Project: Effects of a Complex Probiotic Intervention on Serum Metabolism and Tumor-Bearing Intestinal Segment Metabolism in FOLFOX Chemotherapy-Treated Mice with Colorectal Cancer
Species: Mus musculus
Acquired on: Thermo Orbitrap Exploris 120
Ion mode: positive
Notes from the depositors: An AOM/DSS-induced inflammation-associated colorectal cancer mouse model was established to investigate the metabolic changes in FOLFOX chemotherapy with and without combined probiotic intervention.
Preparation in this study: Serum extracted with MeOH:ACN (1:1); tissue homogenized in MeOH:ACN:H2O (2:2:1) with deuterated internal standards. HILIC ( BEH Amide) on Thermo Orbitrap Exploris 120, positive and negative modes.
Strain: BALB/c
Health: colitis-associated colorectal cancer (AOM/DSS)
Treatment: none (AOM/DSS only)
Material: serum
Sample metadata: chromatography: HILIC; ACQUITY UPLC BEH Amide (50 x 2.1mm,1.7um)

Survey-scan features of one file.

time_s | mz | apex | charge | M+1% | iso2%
81 | 448.342 | 3.0e6 | 1 | 29 | -
86 | 426.358 | 1.1e7 | 1 | 28 | -
87 | 155.174 | 7.6e6 | 1 | 8 | -
87 | 803.606 | 3.3e6 | 1 | 53 | -
87 | 805.621 | 9.0e6 | 1 | 50 | -
90 | 424.342 | 6.0e6 | 1 | 28 | -
91 | 807.636 | 1.7e7 | 1 | 51 | -
93 | 400.342 | 9.2e6 | 1 | 27 | 4
93 | 809.649 | 4.8e6 | 1 | 42 | -
94 | 813.683 | 7.3e7 | 1 | 51 | 16
94 | 90.410 | 3.4e6 | - | - | -
94 | 398.326 | 3.2e6 | 1 | 29 | -
94 | 811.668 | 2.9e7 | 1 | 50 | -
94 | 799.668 | 9.2e6 | - | - | -
96 | 102.128 | 3.0e6 | 1 | 7 | -
100 | 78.175 | 6.6e6 | - | - | -
100 | 785.652 | 1.7e7 | 1 | 47 | -
100 | 757.621 | 1.4e7 | 1 | 40 | -
100 | 787.666 | 9.6e6 | 1 | 40 | 9
100 | 74.096 | 8.7e6 | - | - | -
100 | 783.637 | 6.6e6 | 1 | 54 | -
100 | 800.670 | 4.8e6 | 1 | 69 | -
100 | 264.053 | 3.8e6 | - | - | -
100 | 190.050 | 3.5e6 | - | - | -
100 | 786.600 | 3.4e6 | - | - | -
100 | 773.652 | 3.1e6 | 1 | 44 | 11
101 | 729.590 | 4.5e7 | 1 | 46 | -
101 | 759.636 | 1.3e7 | 1 | 47 | 11
101 | 372.310 | 1.2e7 | 1 | 24 | 4
101 | 370.295 | 1.1e7 | 1 | 24 | -
101 | 727.572 | 8.4e6 | 1 | 47 | -
101 | 745.621 | 7.9e6 | 1 | 48 | 12
101 | 758.568 | 5.4e6 | 1 | 47 | -
101 | 755.605 | 5.4e6 | 1 | 46 | -
101 | 743.605 | 3.3e6 | 1 | 44 | -
101 | 760.584 | 2.9e6 | 1 | 37 | 13
102 | 731.605 | 1.3e8 | 1 | 45 | 11
102 | 78.287 | 1.9e7 | - | - | -
102 | 81.290 | 6.6e6 | - | - | -
102 | 753.588 | 4.0e6 | 1 | 43 | -
102 | 741.530 | 1.9e7 | 1 | 41 | 16
102 | 77.951 | 6.0e6 | - | - | -
102 | 78.398 | 4.9e6 | - | - | -
103 | 725.556 | 2.4e7 | 1 | 48 | -
103 | 717.589 | 1.9e7 | 1 | 41 | 11
103 | 368.279 | 4.8e6 | 1 | 25 | -
104 | 703.574 | 1.1e9 | 1 | 44 | 11
104 | 701.558 | 1.4e8 | 1 | 44 | -
104 | 78.175 | 5.2e7 | - | - | -
104 | 78.287 | 2.3e7 | - | - | -
104 | 77.951 | 7.0e6 | - | - | -
104 | 723.542 | 3.3e6 | 1 | 41 | -
105 | 74.096 | 8.8e6 | - | - | -
106 | 689.558 | 8.8e7 | 1 | 42 | 10
106 | 76.618 | 4.4e6 | - | - | -
106 | 568.339 | 1.8e8 | 1 | 34 | -
106 | 538.386 | 9.5e6 | 1 | 31 | 7
106 | 74.096 | 7.7e6 | - | - | -
106 | 1111.672 | 7.0e6 | 1 | 77 | 46
106 | 550.386 | 6.2e6 | 1 | 36 | -
106 | 590.321 | 4.6e6 | 1 | 36 | -
106 | 606.295 | 3.1e6 | 1 | 36 | 11
107 | 544.339 | 3.3e8 | 1 | 31 | -
107 | 675.542 | 2.4e7 | 1 | 41 | 10
107 | 608.464 | 1.5e7 | 1 | 37 | 8
107 | 1091.702 | 1.0e7 | 1 | 52 | -
107 | 566.321 | 8.6e6 | 1 | 33 | -
107 | 300.199 | 6.2e6 | 1 | 19 | 5
107 | 582.295 | 5.5e6 | - | - | -
107 | 344.279 | 4.8e6 | 1 | 23 | -
108 | 546.353 | 5.2e7 | 1 | 28 | -
108 | 1067.702 | 2.2e7 | 1 | 59 | 30
108 | 548.371 | 7.5e6 | 1 | 36 | -
108 | 524.370 | 4.4e8 | 1 | 28 | 5
108 | 1047.732 | 1.6e7 | 1 | 53 | 16
108 | 562.326 | 6.8e6 | 1 | 35 | 11
109 | 522.354 | 2.8e8 | 1 | 28 | -
109 | 1043.701 | 3.9e7 | 1 | 54 | -
109 | 560.312 | 4.7e6 | 1 | 26 | -
109 | 606.448 | 4.4e6 | 1 | 35 | -
110 | 1041.684 | 3.3e7 | 1 | 49 | -
110 | 510.355 | 2.6e7 | 1 | 29 | -
110 | 480.344 | 1.5e7 | 1 | 27 | 5
110 | 580.433 | 1.0e7 | 1 | 29 | -
110 | 542.321 | 1.8e7 | 1 | 32 | -
110 | 558.295 | 1.1e7 | 1 | 29 | -
110 | 578.417 | 3.9e6 | 1 | 32 | -
110 | 466.329 | 3.6e6 | - | - | -
110 | 1029.687 | 3.1e6 | 1 | 49 | -
111 | 520.339 | 7.0e8 | 1 | 29 | -
111 | 1015.671 | 9.5e7 | 1 | 52 | -
111 | 112.050 | 1.2e7 | - | - | -
111 | 184.074 | 5.4e6 | - | - | -
111 | 747.429 | 5.2e6 | 1 | 45 | -
111 | 184.069 | 4.0e6 | - | - | -
111 | 455.187 | 3.9e6 | - | - | -
111 | 112.853 | 3.7e6 | - | - | -
111 | 1005.686 | 3.2e6 | - | - | -
111 | 1021.626 | 3.0e6 | 1 | 64 | 31
111 | 508.340 | 2.9e6 | 1 | 33 | -
112 | 496.339 | 9.4e8 | 1 | 27 | 5
112 | 991.671 | 6.8e7 | 1 | 55 | 18
112 | 518.322 | 2.5e7 | 1 | 28 | -
112 | 534.295 | 1.3e7 | 1 | 29 | 9
112 | 502.292 | 1.2e7 | 1 | 27 | -
112 | 526.292 | 9.7e6 | 1 | 31 | -
112 | 723.430 | 5.9e6 | 1 | 50 | -
112 | 464.312 | 3.6e6 | 1 | 25 | -
112 | 1063.671 | 8.3e7 | 1 | 62 | -
112 | 552.402 | 2.2e7 | 1 | 31 | 5
112 | 590.320 | 1.4e7 | 1 | 36 | 9
112 | 494.324 | 1.1e7 | 1 | 29 | -
112 | 572.370 | 1.0e7 | 1 | 29 | -
112 | 795.428 | 2.9e6 | 1 | 48 | -
113 | 568.339 | 6.4e8 | 1 | 34 | 9
113 | 1039.671 | 6.5e7 | 1 | 60 | -
113 | 550.386 | 3.4e7 | 1 | 29 | -
113 | 1135.671 | 1.5e7 | 1 | 71 | 37
113 | 606.295 | 9.4e6 | 1 | 30 | -
114 | 538.386 | 4.7e7 | 1 | 30 | 7
114 | 1087.671 | 4.6e7 | 1 | 64 | -
114 | 1111.671 | 4.6e7 | 1 | 63 | 34
114 | 1019.702 | 4.3e7 | 1 | 52 | 17
114 | 566.321 | 2.0e7 | 1 | 32 | -
114 | 582.294 | 1.2e7 | 1 | 30 | -
114 | 719.569 | 9.0e6 | 1 | 43 | 22
114 | 482.323 | 7.9e6 | - | - | -
114 | 438.298 | 4.7e6 | 1 | 24 | -
114 | 1081.718 | 3.5e6 | 1 | 72 | -
114 | 544.339 | 1.0e9 | 1 | 32 | -
114 | 1067.702 | 1.2e8 | 1 | 59 | 28
114 | 1091.702 | 5.5e7 | 1 | 64 | 26
114 | 562.326 | 1.3e7 | 1 | 34 | -
114 | 1061.748 | 4.9e6 | 1 | 55 | -
114 | 118.634 | 3.8e6 | - | - | -
114 | 928.589 | 3.5e6 | - | - | -
114 | 1073.750 | 3.1e6 | 1 | 57 | 68
115 | 524.370 | 1.9e9 | 1 | 29 | 5
115 | 546.353 | 1.4e8 | 1 | 29 | -
115 | 1047.732 | 9.5e7 | 1 | 55 | 16
115 | 1065.686 | 4.1e7 | 1 | 58 | -
115 | 548.371 | 2.9e7 | 1 | 33 | -
115 | 887.563 | 2.7e7 | 1 | 51 | 16
115 | 536.371 | 6.6e6 | 1 | 34 | -
115 | 902.575 | 4.5e6 | 1 | 62 | -
115 | 525.321 | 3.2e6 | - | - | -
115 | 478.291 | 3.2e6 | - | - | -
116 | 522.355 | 9.6e8 | 1 | 28 | -
116 | 904.590 | 1.2e8 | 1 | 51 | 18
116 | 627.534 | 4.5e7 | 1 | 45 | 11
116 | 100.511 | 4.6e6 | - | - | -
116 | 538.424 | 3.1e6 | - | - | -
116 | 1043.702 | 1.5e8 | 1 | 55 | -
116 | 1031.700 | 7.2e6 | 1 | 56 | -
116 | 1033.718 | 7.2e6 | 1 | 48 | 12
116 | 115.968 | 5.2e6 | 3 | 30 | -
116 | 560.311 | 4.8e6 | 1 | 43 | -
116 | 502.329 | 3.2e6 | - | - | -
117 | 1041.685 | 9.7e7 | 1 | 51 | -
117 | 1019.701 | 8.9e7 | 1 | 48 | 15
117 | 510.355 | 8.3e7 | 1 | 28 | 5
117 | 542.321 | 2.2e7 | 1 | 28 | -
117 | 876.558 | 1.1e7 | 1 | 59 | -
117 | 1029.686 | 1.0e7 | 1 | 59 | -
117 | 110.185 | 4.4e6 | - | - | -
117 | 859.530 | 3.1e6 | - | - | -
118 | 520.339 | 1.7e9 | 1 | 29 | -
118 | 1039.671 | 1.2e8 | 1 | 59 | -
118 | 558.295 | 1.5e7 | 1 | 24 | -
118 | 1005.685 | 1.2e7 | 1 | 55 | -
118 | 110.297 | 4.9e6 | - | - | -
118 | 1015.671 | 3.9e8 | 1 | 54 | 29
118 | 526.292 | 2.9e7 | 1 | 32 | 6
118 | 112.853 | 1.6e7 | - | - | -
118 | 508.340 | 9.5e6 | 1 | 27 | -
118 | 1021.625 | 9.1e6 | 1 | 58 | 26
118 | 112.965 | 8.1e6 | 3 | 34 | -
118 | 1037.655 | 4.2e6 | 1 | 61 | -
119 | 496.339 | 3.6e9 | 1 | 27 | 5
119 | 991.671 | 5.1e8 | 1 | 53 | 17
119 | 518.322 | 5.3e7 | 1 | 31 | -
119 | 502.292 | 5.0e7 | 1 | 26 | 6
119 | 880.590 | 1.6e7 | 1 | 53 | 23
119 | 997.624 | 1.3e7 | 1 | 51 | 26
119 | 110.298 | 1.1e7 | - | - | -
119 | 1013.654 | 1.1e7 | 1 | 62 | -
119 | 603.534 | 1.0e7 | 1 | 37 | -
119 | 863.562 | 4.9e6 | 1 | 52 | -
120 | 534.295 | 3.4e7 | 1 | 25 | 10
120 | 989.656 | 2.0e7 | 1 | 54 | -
120 | 977.652 | 1.5e7 | 1 | 51 | -
120 | 575.502 | 7.7e6 | 1 | 41 | 23
120 | 510.391 | 7.1e6 | 1 | 29 | -
120 | 478.328 | 4.6e6 | 1 | 46 | -
120 | 835.531 | 4.6e6 | - | - | -
120 | 1003.715 | 3.9e6 | 1 | 71 | -
120 | 1001.652 | 3.0e6 | - | - | -
120 | 494.324 | 8.0e7 | 1 | 28 | -
120 | 482.324 | 6.6e7 | 1 | 25 | 5
120 | 480.308 | 2.8e7 | 1 | 28 | -
120 | 508.375 | 2.6e7 | 1 | 29 | -
120 | 852.558 | 1.7e7 | 1 | 43 | -
120 | 975.637 | 7.4e6 | 1 | 40 | -
121 | 973.624 | 1.1e7 | 1 | 54 | -
122 | 482.360 | 9.7e7 | 1 | 27 | 4
122 | 478.292 | 8.6e7 | 1 | 27 | -
122 | 506.360 | 6.0e6 | 1 | 24 | -
122 | 500.275 | 4.7e6 | 1 | 24 | -
122 | 416.337 | 3.3e6 | 1 | 22 | -
122 | 949.623 | 3.2e6 | - | - | -
122 | 454.292 | 5.5e7 | 1 | 24 | 4
122 | 468.308 | 3.7e7 | 1 | 26 | 4
122 | 476.275 | 4.4e6 | 1 | 22 | -
122 | 480.343 | 3.9e6 | 1 | 26 | -
122 | 504.342 | 3.4e6 | 1 | 25 | -
122 | 414.321 | 3.0e6 | 1 | 24 | -
123 | 468.343 | 5.1e6 | 1 | 28 | -
123 | 74.096 | 4.5e6 | - | - | -
123 | 558.319 | 3.2e6 | 1 | 33 | -
124 | 288.217 | 3.5e6 | 1 | 17 | -
124 | 584.335 | 5.7e6 | 1 | 34 | 13
125 | 386.290 | 5.9e6 | 1 | 23 | -
125 | 454.329 | 3.6e6 | 1 | 24 | -
126 | 560.335 | 1.2e7 | 1 | 31 | -
126 | 384.274 | 3.6e6 | 1 | 21 | -
128 | 540.366 | 1.1e7 | 1 | 29 | 5
130 | 360.275 | 2.9e6 | 1 | 19 | -
131 | 512.335 | 6.5e6 | 1 | 26 | 5
133 | 111.055 | 3.0e6 | 1 | 6 | -
135 | 487.178 | 9.4e6 | 1 | 21 | 4
135 | 112.051 | 6.8e6 | 1 | 4 | -
135 | 244.093 | 6.6e6 | 1 | 10 | 1
135 | 282.049 | 3.2e6 | 1 | 10 | 7
135 | 266.075 | 3.0e6 | 1 | 9 | -
136 | 260.186 | 1.5e7 | 1 | 15 | 1
137 | 332.243 | 3.4e6 | 1 | 18 | -
138 | 190.086 | 8.1e6 | 1 | 11 | -
138 | 207.113 | 6.8e6 | 1 | 12 | -
141 | 160.076 | 7.2e6 | 1 | 11 | -
141 | 177.102 | 3.5e6 | 1 | 11 | -
143 | 280.154 | 3.0e6 | 1 | 17 | -
145 | 190.097 | 4.8e7 | 1 | 11 | 1
145 | 173.071 | 3.4e7 | 1 | 11 | 1
146 | 246.170 | 1.2e7 | 1 | 13 | 1
147 | 621.303 | 5.4e6 | 1 | 32 | 8
147 | 361.274 | 5.2e6 | 1 | 25 | -
147 | 304.212 | 3.0e6 | 1 | 16 | -
152 | 603.293 | 3.3e7 | 1 | 32 | 8
152 | 621.304 | 2.1e7 | 1 | 32 | 10
152 | 638.330 | 7.5e6 | 1 | 32 | 9
152 | 643.286 | 4.1e6 | 1 | 31 | -
153 | 111.055 | 4.8e6 | - | - | -
154 | 232.154 | 7.2e7 | 1 | 12 | 1
154 | 579.293 | 4.2e6 | 1 | 30 | -
154 | 597.303 | 2.9e6 | 1 | 31 | -
155 | 166.086 | 3.2e7 | 1 | 10 | -
156 | 243.183 | 6.5e6 | - | - | -
157 | 104.107 | 2.3e8 | 1 | 6 | -
157 | 188.071 | 8.4e6 | 1 | 12 | 1
157 | 86.096 | 7.1e6 | - | - | -
157 | 205.097 | 3.9e6 | 1 | 14 | -
157 | 135.121 | 9.7e6 | 1 | 6 | -
157 | 89.115 | 3.0e6 | 1 | 6 | -
159 | 221.186 | 4.4e7 | 1 | 10 | 1
159 | 235.165 | 1.2e7 | 1 | 11 | -
160 | 118.086 | 1.1e8 | 1 | 0 | -
160 | 257.147 | 1.6e7 | 1 | 10 | 1
160 | 119.089 | 5.9e6 | 1 | 2 | -
160 | 140.068 | 4.2e6 | 1 | 6 | -
160 | 127.143 | 3.9e6 | 1 | 5 | -
160 | 144.102 | 3.8e6 | 1 | 9 | -
160 | 156.042 | 3.3e6 | 1 | 6 | 7
163 | 132.102 | 4.8e7 | 1 | 6 | -
163 | 86.096 | 1.9e7 | 1 | 6 | -
165 | 179.005 | 1.3e7 | 1 | 6 | -
166 | 205.068 | 1.6e7 | 1 | 6 | -
166 | 282.120 | 8.9e6 | 1 | 12 | 1
166 | 173.071 | 7.4e6 | 1 | 11 | -
166 | 190.097 | 4.8e6 | 1 | 9 | -
166 | 230.139 | 4.3e6 | 1 | 11 | -
167 | 218.139 | 5.4e7 | 1 | 10 | 1
168 | 138.055 | 5.5e7 | 1 | 0 | -
168 | 290.076 | 1.1e7 | 2 | 21 | -
168 | 160.037 | 9.3e6 | 1 | 7 | -
168 | 139.058 | 4.1e6 | 1 | 4 | -
168 | 200.044 | 3.5e6 | 2 | 15 | -
168 | 176.011 | 3.2e6 | 1 | 7 | 8
169 | 203.053 | 3.7e7 | 1 | 7 | -
171 | 150.058 | 2.6e7 | 1 | 6 | 5
171 | 133.032 | 4.8e6 | 1 | 5 | 4
171 | 175.119 | 5.2e6 | 1 | 6 | -
172 | 139.050 | 1.1e7 | 1 | 7 | -
173 | 126.022 | 1.4e8 | 1 | 2 | 5
173 | 251.036 | 1.3e7 | 1 | 3 | 9
173 | 501.066 | 8.1e6 | 1 | 12 | 18
173 | 626.080 | 6.7e6 | 1 | 16 | 22
173 | 148.004 | 4.9e6 | - | - | -
173 | 773.077 | 3.3e6 | 1 | 21 | 29
173 | 751.095 | 3.0e6 | 1 | 23 | 31
173 | 157.097 | 4.1e6 | - | - | -
175 | 203.053 | 4.6e7 | 1 | 7 | 1
175 | 395.025 | 1.6e7 | - | - | -
175 | 387.036 | 1.0e7 | 2 | 32 | -
175 | 219.026 | 5.4e6 | 1 | 7 | 8
175 | 413.998 | 5.1e6 | 1 | 10 | 12
175 | 396.023 | 5.0e6 | - | - | -
175 | 388.035 | 4.6e6 | 2 | 24 | -
175 | 395.526 | 3.2e6 | - | - | -
175 | 147.113 | 3.1e6 | 1 | 8 | -
176 | 391.102 | 5.0e6 | 1 | 14 | 3
176 | 148.097 | 3.5e6 | 1 | 6 | -
177 | 104.071 | 1.6e7 | 1 | 4 | -
177 | 407.076 | 4.6e6 | 1 | 16 | 7
178 | 118.086 | 4.4e7 | 1 | 6 | -
179 | 229.155 | 2.3e7 | 1 | 12 | -
179 | 72.081 | 1.9e7 | 1 | 4 | -
181 | 204.123 | 1.1e8 | 1 | 10 | 1
181 | 94.930 | 1.4e7 | - | - | -
181 | 242.079 | 7.3e7 | 1 | 10 | 7
181 | 136.940 | 5.4e7 | 1 | 2 | 17
181 | 445.194 | 2.1e7 | - | - | -
181 | 183.005 | 1.2e7 | 1 | 6 | 7
181 | 438.033 | 1.0e7 | 1 | 15 | 21
181 | 633.987 | 4.1e6 | - | - | -
182 | 176.875 | 5.1e7 | 1 | 1 | 23
182 | 234.917 | 3.3e7 | 1 | 4 | 23
182 | 332.894 | 3.0e7 | 1 | 7 | 30
182 | 340.056 | 2.0e7 | 1 | 13 | 16
182 | 528.848 | 8.5e6 | 1 | 11 | 43
182 | 536.010 | 7.3e6 | 1 | 18 | 29
182 | 430.871 | 6.0e6 | 1 | 9 | 40
182 | 626.825 | 5.1e6 | 1 | 13 | 32
182 | 290.883 | 5.0e6 | 1 | 5 | 27
182 | 470.806 | 4.8e6 | 1 | 7 | 42
182 | 372.829 | 4.5e6 | 1 | 6 | 38
182 | 387.936 | 3.3e6 | - | - | -
182 | 666.760 | 3.2e6 | 1 | 12 | 35
183 | 116.071 | 1.0e7 | 1 | 6 | -
183 | 191.982 | 8.5e6 | 1 | 5 | 15
183 | 94.930 | 1.5e7 | - | - | -
187 | 120.102 | 7.5e6 | 1 | 5 | -
190 | 248.149 | 1.5e7 | 1 | 12 | -
193 | 76.076 | 4.7e7 | 1 | 0 | -
193 | 151.144 | 2.8e7 | 1 | 6 | -
193 | 84.126 | 3.4e6 | - | - | -
194 | 160.200 | 3.6e7 | 1 | 7 | -
194 | 159.194 | 4.7e6 | - | - | -
194 | 85.132 | 4.7e7 | 1 | 3 | -
194 | 169.257 | 1.4e7 | 1 | 6 | -
194 | 168.251 | 3.7e6 | - | - | -
195 | 126.103 | 4.7e6 | - | - | -
195 | 148.043 | 4.1e6 | - | - | -
196 | 143.081 | 4.1e6 | - | - | -
197 | 104.992 | 9.9e7 | 1 | 5 | -
197 | 316.920 | 1.1e7 | - | - | -
197 | 438.916 | 4.9e6 | - | - | -
197 | 520.919 | 4.3e6 | - | - | -
197 | 398.923 | 1.2e7 | - | - | -
197 | 250.949 | 9.8e6 | - | - | -
197 | 685.933 | 6.9e6 | - | - | -
197 | 603.930 | 5.0e6 | - | - | -
197 | 832.899 | 4.0e6 | - | - | -
197 | 779.918 | 3.4e6 | - | - | -
197 | 697.914 | 3.0e6 | - | - | -
198 | 104.992 | 2.3e8 | 1 | 2 | -
198 | 703.476 | 6.3e6 | 1 | 8 | -
199 | 731.995 | 3.1e7 | 1 | 14 | -
199 | 937.003 | 1.5e7 | 1 | 21 | -
199 | 638.012 | 1.0e7 | 1 | 13 | -
199 | 989.985 | 8.7e6 | 1 | 27 | -
199 | 744.477 | 6.5e6 | - | - | -
199 | 1060.510 | 5.4e6 | - | - | -
199 | 949.485 | 5.2e6 | 2 | 174 | -
199 | 1031.489 | 4.1e6 | 2 | 81 | -
199 | 1183.013 | 4.1e6 | 1 | 37 | -
199 | 1194.994 | 3.6e6 | - | - | -
199 | 268.998 | 6.3e8 | 1 | 7 | 1
199 | 433.004 | 3.7e8 | 1 | 11 | 2
199 | 515.007 | 3.3e8 | 1 | 14 | 3
199 | 597.010 | 2.6e8 | 1 | 16 | 4
199 | 679.013 | 2.1e8 | 1 | 18 | 5
199 | 351.001 | 1.7e8 | 1 | 10 | 2
199 | 761.016 | 1.7e8 | 1 | 20 | 5
199 | 843.019 | 1.3e8 | 1 | 22 | 6
199 | 925.022 | 8.1e7 | 1 | 24 | 6
199 | 784.977 | 6.8e7 | 1 | 21 | 4
199 | 1007.025 | 5.5e7 | 1 | 27 | 7
199 | 866.980 | 5.2e7 | 1 | 21 | 4
199 | 567.989 | 5.1e7 | 1 | 10 | -
199 | 526.987 | 4.4e7 | 1 | 8 | -
199 | 608.990 | 3.9e7 | 1 | 11 | -
199 | 649.992 | 3.7e7 | 1 | 12 | -
199 | 948.984 | 3.3e7 | 1 | 27 | -
199 | 690.993 | 3.3e7 | 1 | 13 | -
199 | 1089.029 | 2.7e7 | 1 | 30 | 10
199 | 772.996 | 2.6e7 | 1 | 16 | -
199 | 720.014 | 2.2e7 | 1 | 14 | -
199 | 802.017 | 2.2e7 | 1 | 20 | -
199 | 813.998 | 2.2e7 | 1 | 19 | -
199 | 854.999 | 2.1e7 | 1 | 18 | -
